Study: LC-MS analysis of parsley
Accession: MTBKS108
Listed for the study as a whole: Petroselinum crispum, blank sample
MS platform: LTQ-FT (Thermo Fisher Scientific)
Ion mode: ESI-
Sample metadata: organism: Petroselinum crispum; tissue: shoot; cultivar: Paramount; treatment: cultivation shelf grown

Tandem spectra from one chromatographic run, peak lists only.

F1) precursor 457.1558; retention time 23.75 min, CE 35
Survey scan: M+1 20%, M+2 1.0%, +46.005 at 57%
Peak: 221.1897 / 15
Peak: 288.0736 / 15
Peak: 295.1590 / 22
Peak: 313.1317 / 15
Peak: 341.2368 / 91
Peak: 369.3421 / 100
Peak: 385.2975 / 53
Peak: 411.1169 / 61
Peak: 413.3605 / 27
Peak: 439.0551 / 54

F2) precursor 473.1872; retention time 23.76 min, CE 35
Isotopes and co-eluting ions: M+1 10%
Peak: 132.9859 / 70
Peak: 171.0729 / 12
Peak: 247.1712 / 14
Peak: 320.8308 / 12
Peak: 336.8843 / 11
Peak: 390.1289 / 15
Peak: 427.3015 / 100
Peak: 429.9358 / 12
Peak: 454.0410 / 15
Peak: 455.2044 / 65

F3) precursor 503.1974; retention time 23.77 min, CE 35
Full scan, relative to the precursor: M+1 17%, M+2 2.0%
Peak: 161.1434 / 6
Peak: 371.1458 / 17
Peak: 386.2378 / 10
Peak: 395.9833 / 26
Peak: 405.9499 / 10
Peak: 413.1991 / 10
Peak: 432.9218 / 7
Peak: 458.2467 / 100
Peak: 459.4457 / 13
Peak: 486.3489 / 39

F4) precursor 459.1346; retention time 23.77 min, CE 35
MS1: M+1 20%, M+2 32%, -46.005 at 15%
Peak: 145.9998 / 9
Peak: 263.0335 / 10
Peak: 306.1625 / 15
Peak: 343.2875 / 10
Peak: 369.2230 / 79
Peak: 371.1493 / 12
Peak: 413.2136 / 100
Peak: 415.3190 / 16
Peak: 441.1873 / 16
Peak: 443.4851 / 7

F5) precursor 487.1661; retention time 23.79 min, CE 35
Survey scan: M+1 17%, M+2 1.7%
Peak: 253.9832 / 33
Peak: 325.3215 / 36
Peak: 339.3096 / 29
Peak: 343.2608 / 49
Peak: 369.2424 / 42
Peak: 371.2537 / 41
Peak: 440.2566 / 55
Peak: 441.2372 / 54
Peak: 443.4673 / 38
Peak: 469.2886 / 100

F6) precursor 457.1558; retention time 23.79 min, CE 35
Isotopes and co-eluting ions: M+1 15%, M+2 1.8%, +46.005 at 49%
Peak: 295.2061 / 33
Peak: 323.1790 / 21
Peak: 341.1249 / 46
Peak: 365.3087 / 13
Peak: 369.1837 / 74
Peak: 385.2123 / 11
Peak: 399.0747 / 13
Peak: 411.1991 / 100
Peak: 413.0980 / 26
Peak: 439.2865 / 48

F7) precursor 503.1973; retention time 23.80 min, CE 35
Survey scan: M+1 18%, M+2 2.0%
Peak: 356.2033 / 26
Peak: 370.2209 / 25
Peak: 404.7258 / 21
Peak: 415.7893 / 16
Peak: 418.7298 / 20
Peak: 458.1083 / 100
Peak: 460.3293 / 72
Peak: 484.2885 / 16
Peak: 485.2458 / 16
Peak: 486.1430 / 61

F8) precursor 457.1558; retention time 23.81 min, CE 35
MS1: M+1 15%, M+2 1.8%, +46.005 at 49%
Peak: 287.1190 / 9
Peak: 306.2275 / 15
Peak: 312.3104 / 5
Peak: 321.3004 / 6
Peak: 343.2736 / 10
Peak: 359.1423 / 5
Peak: 369.2562 / 58
Peak: 413.3397 / 100
Peak: 415.2944 / 12
Peak: 440.8497 / 15

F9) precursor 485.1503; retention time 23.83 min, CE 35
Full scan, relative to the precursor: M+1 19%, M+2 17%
Peak: 304.9604 / 18
Peak: 306.2548 / 6
Peak: 329.2538 / 5
Peak: 341.2923 / 13
Peak: 343.3140 / 8
Peak: 367.2267 / 5
Peak: 369.2976 / 100
Peak: 387.4052 / 4
Peak: 439.3339 / 85
Peak: 466.9071 / 12

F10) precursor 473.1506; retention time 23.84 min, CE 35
Peak: 133.1398 / 25
Peak: 172.9595 / 13
Peak: 234.1105 / 9
Peak: 344.0644 / 10
Peak: 385.0568 / 9
Peak: 408.6638 / 10
Peak: 409.3918 / 13
Peak: 427.2760 / 100
Peak: 428.2223 / 11
Peak: 455.3335 / 16

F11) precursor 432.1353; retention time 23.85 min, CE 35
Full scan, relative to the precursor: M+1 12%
Peak: 180.0795 / 37
Peak: 213.0127 / 38
Peak: 282.0403 / 99
Peak: 294.8384 / 43
Peak: 334.0222 / 58
Peak: 368.4156 / 36
Peak: 388.2697 / 73
Peak: 392.3153 / 50
Peak: 396.3212 / 38
Peak: 413.9261 / 100

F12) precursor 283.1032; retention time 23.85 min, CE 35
Peak: 102.9099 / 8
Peak: 147.0662 / 11
Peak: 150.1775 / 9
Peak: 175.2233 / 14
Peak: 237.0417 / 100
Peak: 239.0018 / 27
Peak: 249.1730 / 10
Peak: 255.2415 / 15
Peak: 265.0446 / 19
Peak: 268.1037 / 67

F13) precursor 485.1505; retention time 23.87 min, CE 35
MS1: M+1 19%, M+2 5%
Peak: 186.1323 / 3
Peak: 246.9994 / 3
Peak: 302.2202 / 2
Peak: 305.2033 / 3
Peak: 324.1196 / 3
Peak: 369.2286 / 100
Peak: 393.2322 / 5
Peak: 439.2537 / 31
Peak: 467.1508 / 3
Peak: 475.2676 / 4

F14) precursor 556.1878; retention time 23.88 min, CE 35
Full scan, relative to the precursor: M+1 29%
Peak: 320.1268 / 51
Peak: 363.9358 / 9
Peak: 406.3304 / 20
Peak: 423.4703 / 41
Peak: 424.2147 / 18
Peak: 441.1723 / 41
Peak: 494.2153 / 69
Peak: 511.6548 / 37
Peak: 512.2975 / 100
Peak: 538.2968 / 16

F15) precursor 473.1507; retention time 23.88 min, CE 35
Peak: 133.0639 / 36
Peak: 206.9754 / 22
Peak: 292.6810 / 17
Peak: 314.1642 / 15
Peak: 340.3333 / 23
Peak: 357.1140 / 22
Peak: 427.0362 / 100
Peak: 429.4873 / 40
Peak: 453.0348 / 16
Peak: 455.3261 / 44

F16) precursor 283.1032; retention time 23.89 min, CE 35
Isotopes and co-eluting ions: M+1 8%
Peak: 98.9983 / 9
Peak: 160.9887 / 6
Peak: 191.1954 / 5
Peak: 199.1219 / 4
Peak: 237.0605 / 100
Peak: 237.7546 / 4
Peak: 239.2223 / 8
Peak: 249.1858 / 5
Peak: 265.0154 / 8
Peak: 268.1938 / 43

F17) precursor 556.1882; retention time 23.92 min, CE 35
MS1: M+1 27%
Peak: 214.0428 / 8
Peak: 422.0909 / 8
Peak: 424.2802 / 77
Peak: 456.0386 / 9
Peak: 468.3768 / 20
Peak: 493.2186 / 7
Peak: 494.0797 / 44
Peak: 510.2857 / 10
Peak: 512.1689 / 100
Peak: 538.3604 / 11

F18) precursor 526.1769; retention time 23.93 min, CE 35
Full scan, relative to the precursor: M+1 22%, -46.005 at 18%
Peak: 370.3337 / 33
Peak: 393.2723 / 28
Peak: 394.0985 / 31
Peak: 434.2041 / 19
Peak: 464.3318 / 17
Peak: 465.0138 / 24
Peak: 481.9136 / 66
Peak: 482.5319 / 28
Peak: 483.4108 / 72
Peak: 508.2714 / 100

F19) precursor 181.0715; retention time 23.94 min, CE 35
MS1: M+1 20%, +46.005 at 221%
Peak: 58.9824 / 5
Peak: 88.8828 / 29
Peak: 101.0073 / 40
Peak: 112.8938 / 12
Peak: 118.8380 / 38
Peak: 130.9405 / 15
Peak: 142.9375 / 14
Peak: 148.9520 / 12
Peak: 160.9794 / 8
Peak: 162.9856 / 100

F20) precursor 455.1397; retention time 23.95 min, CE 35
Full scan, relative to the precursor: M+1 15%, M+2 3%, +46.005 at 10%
Peak: 307.1962 / 5
Peak: 338.2180 / 6
Peak: 339.1556 / 100
Peak: 349.3303 / 4
Peak: 369.1622 / 5
Peak: 370.3736 / 9
Peak: 383.1084 / 7
Peak: 391.0085 / 4
Peak: 409.2063 / 29
Peak: 437.3008 / 4

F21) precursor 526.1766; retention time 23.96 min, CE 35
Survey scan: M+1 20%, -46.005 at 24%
Peak: 305.2780 / 28
Peak: 307.2193 / 24
Peak: 393.9962 / 67
Peak: 411.1419 / 17
Peak: 452.8810 / 18
Peak: 464.2199 / 36
Peak: 482.1821 / 100
Peak: 483.3779 / 20
Peak: 506.6710 / 17
Peak: 508.2343 / 20

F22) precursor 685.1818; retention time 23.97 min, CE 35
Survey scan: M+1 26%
Peak: 303.2392 / 9
Peak: 321.1449 / 8
Peak: 363.0875 / 11
Peak: 521.2909 / 16
Peak: 527.7092 / 5
Peak: 539.0137 / 5
Peak: 581.2339 / 25
Peak: 625.3177 / 58
Peak: 666.7244 / 11
Peak: 667.3286 / 100

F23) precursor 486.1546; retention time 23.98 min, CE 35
Peak: 250.8776 / 5
Peak: 280.2830 / 3
Peak: 305.0164 / 5
Peak: 341.2739 / 4
Peak: 369.3188 / 100
Peak: 370.2736 / 38
Peak: 411.7129 / 4
Peak: 425.2266 / 4
Peak: 439.1072 / 6
Peak: 444.0541 / 5

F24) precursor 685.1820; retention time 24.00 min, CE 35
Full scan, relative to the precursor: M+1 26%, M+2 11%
Peak: 303.1306 / 9
Peak: 321.0097 / 8
Peak: 345.2431 / 18
Peak: 437.2999 / 8
Peak: 479.2205 / 5
Peak: 521.2850 / 24
Peak: 539.2429 / 13
Peak: 581.2902 / 14
Peak: 625.2586 / 71
Peak: 667.2023 / 100

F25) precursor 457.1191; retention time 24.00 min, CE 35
Peak: 273.0994 / 2
Peak: 339.0747 / 2
Peak: 341.2600 / 100
Peak: 369.1292 / 3
Peak: 396.8500 / 3
Peak: 411.1449 / 7
Peak: 413.3887 / 4
Peak: 426.4278 / 2
Peak: 439.2251 / 9

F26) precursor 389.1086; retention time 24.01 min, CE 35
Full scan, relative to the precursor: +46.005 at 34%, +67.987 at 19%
Peak: 113.0255 / 10
Peak: 179.1431 / 5
Peak: 201.8116 / 5
Peak: 271.1840 / 10
Peak: 273.0547 / 25
Peak: 322.9894 / 6
Peak: 341.2589 / 5
Peak: 343.1471 / 100
Peak: 370.9165 / 32
Peak: 372.1313 / 6

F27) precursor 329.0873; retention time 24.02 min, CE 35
Peak: 100.9827 / 14
Peak: 104.9538 / 17
Peak: 113.0093 / 20
Peak: 118.9434 / 24
Peak: 131.1369 / 8
Peak: 142.9572 / 11
Peak: 148.9924 / 100
Peak: 179.0870 / 10
Peak: 283.0709 / 18
Peak: 284.9954 / 12

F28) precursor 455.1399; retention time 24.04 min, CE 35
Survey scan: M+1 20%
Peak: 335.1505 / 3
Peak: 340.3446 / 8
Peak: 341.2342 / 100
Peak: 409.9003 / 2
Peak: 410.9603 / 4
Peak: 439.3714 / 4

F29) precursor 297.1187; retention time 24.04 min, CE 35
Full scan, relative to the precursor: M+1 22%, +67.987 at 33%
Peak: 115.0133 / 30
Peak: 116.8700 / 2
Peak: 181.0966 / 6
Peak: 251.1256 / 100
Peak: 253.1221 / 4

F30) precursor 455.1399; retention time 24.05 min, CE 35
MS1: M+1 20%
Peak: 223.0818 / 8
Peak: 259.9482 / 13
Peak: 275.1625 / 9
Peak: 335.0442 / 18
Peak: 339.2519 / 21
Peak: 340.2465 / 100
Peak: 359.9841 / 9
Peak: 410.1014 / 17
Peak: 411.1393 / 7
Peak: 412.3352 / 18

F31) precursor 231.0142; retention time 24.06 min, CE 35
Peak: 114.9003 / 100
Peak: 185.0608 / 3
Peak: 187.0447 / 4
Peak: 213.1558 / 3

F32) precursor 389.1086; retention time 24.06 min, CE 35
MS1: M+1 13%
Peak: 149.1563 / 6
Peak: 273.0239 / 37
Peak: 297.1774 / 6
Peak: 301.1587 / 11
Peak: 313.3792 / 8
Peak: 326.9960 / 8
Peak: 331.1655 / 7
Peak: 343.1463 / 100
Peak: 346.1810 / 10
Peak: 371.1485 / 18

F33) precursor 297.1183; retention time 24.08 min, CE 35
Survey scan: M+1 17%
Peak: 114.9479 / 34
Peak: 181.0856 / 8
Peak: 181.9628 / 4
Peak: 251.1512 / 100
Peak: 253.0711 / 2
Peak: 279.0408 / 3

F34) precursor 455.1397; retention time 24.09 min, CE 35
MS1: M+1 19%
Peak: 236.8207 / 10
Peak: 273.0622 / 11
Peak: 275.1328 / 9
Peak: 321.8439 / 18
Peak: 336.2727 / 7
Peak: 339.2416 / 24
Peak: 340.3077 / 100
Peak: 360.1206 / 6
Peak: 410.2631 / 41
Peak: 437.4944 / 6

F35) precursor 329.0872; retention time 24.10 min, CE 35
Peak: 100.8691 / 13
Peak: 112.9959 / 21
Peak: 118.9660 / 39
Peak: 131.0348 / 7
Peak: 143.0387 / 7
Peak: 148.9819 / 100
Peak: 179.0165 / 11
Peak: 191.0264 / 17
Peak: 213.0026 / 8
Peak: 282.8988 / 16

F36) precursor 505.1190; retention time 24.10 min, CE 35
Peak: 161.0437 / 5
Peak: 271.0750 / 5
Peak: 341.3123 / 3
Peak: 375.8515 / 4
Peak: 385.2338 / 4
Peak: 389.2342 / 100
Peak: 443.7345 / 3
Peak: 459.0164 / 19
Peak: 461.1126 / 4
Peak: 486.9518 / 11

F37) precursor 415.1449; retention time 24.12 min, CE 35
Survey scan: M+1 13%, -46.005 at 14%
Peak: 369.2361 / 100

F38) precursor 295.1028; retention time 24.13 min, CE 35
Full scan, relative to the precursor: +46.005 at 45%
Peak: 113.0621 / 5
Peak: 114.8992 / 18
Peak: 118.8809 / 9
Peak: 133.1165 / 4
Peak: 181.0377 / 12
Peak: 230.8528 / 5
Peak: 237.1388 / 4
Peak: 249.0519 / 100
Peak: 251.1356 / 19
Peak: 277.1682 / 8

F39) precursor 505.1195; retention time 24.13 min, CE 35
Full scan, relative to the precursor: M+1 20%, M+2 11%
Peak: 272.2710 / 2
Peak: 287.0513 / 3
Peak: 297.2340 / 5
Peak: 307.2944 / 3
Peak: 327.2485 / 4
Peak: 329.1551 / 7
Peak: 389.2038 / 100
Peak: 408.4078 / 3
Peak: 459.0742 / 20
Peak: 461.0025 / 5

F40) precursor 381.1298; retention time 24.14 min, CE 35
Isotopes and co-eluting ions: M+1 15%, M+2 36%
Peak: 201.0414 / 9
Peak: 226.2250 / 2
Peak: 243.1367 / 8
Peak: 261.1105 / 100
Peak: 265.1739 / 3
Peak: 273.1721 / 6
Peak: 291.0405 / 5
Peak: 335.1473 / 3
Peak: 337.2267 / 20
Peak: 363.2244 / 29

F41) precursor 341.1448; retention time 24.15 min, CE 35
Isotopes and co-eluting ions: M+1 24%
Peak: 118.8845 / 3
Peak: 130.9744 / 4
Peak: 143.0866 / 5
Peak: 161.0683 / 4
Peak: 178.8532 / 18
Peak: 208.1137 / 3
Peak: 209.0590 / 6
Peak: 277.2788 / 2
Peak: 295.1331 / 100
Peak: 323.2199 / 6

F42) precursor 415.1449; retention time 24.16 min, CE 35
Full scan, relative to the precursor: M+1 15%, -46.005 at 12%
Peak: 369.2104 / 100

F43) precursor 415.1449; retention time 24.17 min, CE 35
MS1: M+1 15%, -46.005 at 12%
Peak: 284.9872 / 3
Peak: 369.1631 / 14
Peak: 370.1773 / 100
Peak: 372.1869 / 9

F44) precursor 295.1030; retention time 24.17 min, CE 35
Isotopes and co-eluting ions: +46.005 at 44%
Peak: 100.8883 / 2
Peak: 114.9774 / 11
Peak: 133.0024 / 7
Peak: 159.0739 / 6
Peak: 179.0740 / 4
Peak: 207.1811 / 2
Peak: 237.0709 / 6
Peak: 249.0717 / 100
Peak: 251.0855 / 16
Peak: 277.0913 / 13

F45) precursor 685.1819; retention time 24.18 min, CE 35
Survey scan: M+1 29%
Peak: 303.2614 / 11
Peak: 363.3923 / 12
Peak: 521.1310 / 10
Peak: 522.2868 / 13
Peak: 581.2432 / 10
Peak: 582.2786 / 18
Peak: 625.5057 / 22
Peak: 626.3928 / 44
Peak: 667.1943 / 50
Peak: 668.3090 / 100

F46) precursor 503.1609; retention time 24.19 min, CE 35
Peak: 179.1107 / 16
Peak: 322.8035 / 12
Peak: 341.1653 / 22
Peak: 387.1758 / 24
Peak: 401.7809 / 11
Peak: 441.0830 / 15
Peak: 457.0345 / 100
Peak: 466.4790 / 21
Peak: 484.5518 / 49
Peak: 485.4150 / 17

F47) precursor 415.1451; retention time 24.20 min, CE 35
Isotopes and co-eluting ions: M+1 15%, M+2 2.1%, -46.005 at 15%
Peak: 285.0493 / 4
Peak: 369.1760 / 8
Peak: 370.2558 / 100
Peak: 372.1715 / 7

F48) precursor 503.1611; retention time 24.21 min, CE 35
Peak: 351.0851 / 20
Peak: 387.2171 / 21
Peak: 388.1763 / 26
Peak: 407.3247 / 22
Peak: 417.4122 / 28
Peak: 419.2857 / 23
Peak: 437.1169 / 20
Peak: 456.9730 / 100
Peak: 466.3844 / 23
Peak: 484.8408 / 90

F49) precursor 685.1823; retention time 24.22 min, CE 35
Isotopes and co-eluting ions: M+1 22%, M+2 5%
Peak: 303.1739 / 11
Peak: 321.1399 / 12
Peak: 521.2853 / 17
Peak: 522.3260 / 25
Peak: 539.1279 / 13
Peak: 581.2833 / 19
Peak: 625.1683 / 19
Peak: 626.2603 / 38
Peak: 667.2117 / 98
Peak: 668.2601 / 100

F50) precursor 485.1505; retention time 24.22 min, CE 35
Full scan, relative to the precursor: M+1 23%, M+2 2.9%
Peak: 313.3640 / 4
Peak: 316.8098 / 3
Peak: 324.1859 / 5
Peak: 369.1864 / 100
Peak: 370.2202 / 97
Peak: 398.1041 / 5
Peak: 424.1445 / 4
Peak: 440.1827 / 10
Peak: 442.2216 / 6
Peak: 467.9883 / 5

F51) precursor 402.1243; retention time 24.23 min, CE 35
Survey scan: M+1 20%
Peak: 241.9855 / 20
Peak: 253.0470 / 26
Peak: 254.2055 / 24
Peak: 286.1182 / 58
Peak: 304.1264 / 20
Peak: 310.1465 / 18
Peak: 356.2363 / 100
Peak: 358.2129 / 100
Peak: 383.3872 / 31
Peak: 384.0709 / 68

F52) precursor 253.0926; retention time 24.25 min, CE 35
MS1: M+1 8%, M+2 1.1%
Peak: 103.0993 / 2
Peak: 114.9778 / 8
Peak: 181.0414 / 2
Peak: 198.1589 / 2
Peak: 207.0793 / 100
Peak: 208.2312 / 2
Peak: 209.0563 / 4

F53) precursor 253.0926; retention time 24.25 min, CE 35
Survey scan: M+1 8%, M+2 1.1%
Peak: 123.9258 / 26
Peak: 144.0123 / 7
Peak: 165.9634 / 21
Peak: 170.9258 / 17
Peak: 208.0407 / 100
Peak: 209.1395 / 10
Peak: 210.2372 / 21
Peak: 218.2630 / 11
Peak: 222.2445 / 8
Peak: 236.0394 / 26

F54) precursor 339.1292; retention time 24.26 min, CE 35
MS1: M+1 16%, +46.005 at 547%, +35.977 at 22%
Peak: 112.9911 / 2
Peak: 161.0329 / 7
Peak: 207.0567 / 100
Peak: 233.1211 / 3
Peak: 293.1107 / 7

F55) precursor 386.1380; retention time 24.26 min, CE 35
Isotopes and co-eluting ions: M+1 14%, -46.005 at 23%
Peak: 339.2325 / 10
Peak: 340.2609 / 100
Peak: 342.2443 / 3

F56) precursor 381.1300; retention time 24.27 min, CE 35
Peak: 201.1277 / 12
Peak: 226.0521 / 2
Peak: 243.1695 / 8
Peak: 261.0908 / 100
Peak: 273.1155 / 6
Peak: 291.2349 / 3
Peak: 319.3831 / 2
Peak: 335.3277 / 2
Peak: 337.2939 / 19
Peak: 363.1613 / 30

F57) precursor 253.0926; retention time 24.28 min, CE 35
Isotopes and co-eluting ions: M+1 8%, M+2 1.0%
Peak: 114.7563 / 4
Peak: 207.1348 / 100
Peak: 209.2714 / 3
Peak: 225.0340 / 3

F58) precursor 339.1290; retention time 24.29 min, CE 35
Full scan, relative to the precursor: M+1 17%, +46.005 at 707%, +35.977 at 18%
Peak: 112.9619 / 2
Peak: 161.0289 / 7
Peak: 207.0778 / 100
Peak: 293.3054 / 5

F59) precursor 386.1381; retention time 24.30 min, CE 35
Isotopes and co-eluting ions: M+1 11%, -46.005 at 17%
Peak: 339.3156 / 7
Peak: 340.2667 / 100
Peak: 342.0218 / 3
Peak: 368.4319 / 2

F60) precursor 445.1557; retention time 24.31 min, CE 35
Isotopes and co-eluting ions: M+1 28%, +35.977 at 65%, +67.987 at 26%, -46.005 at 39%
Peak: 283.0364 / 2
Peak: 399.2019 / 100
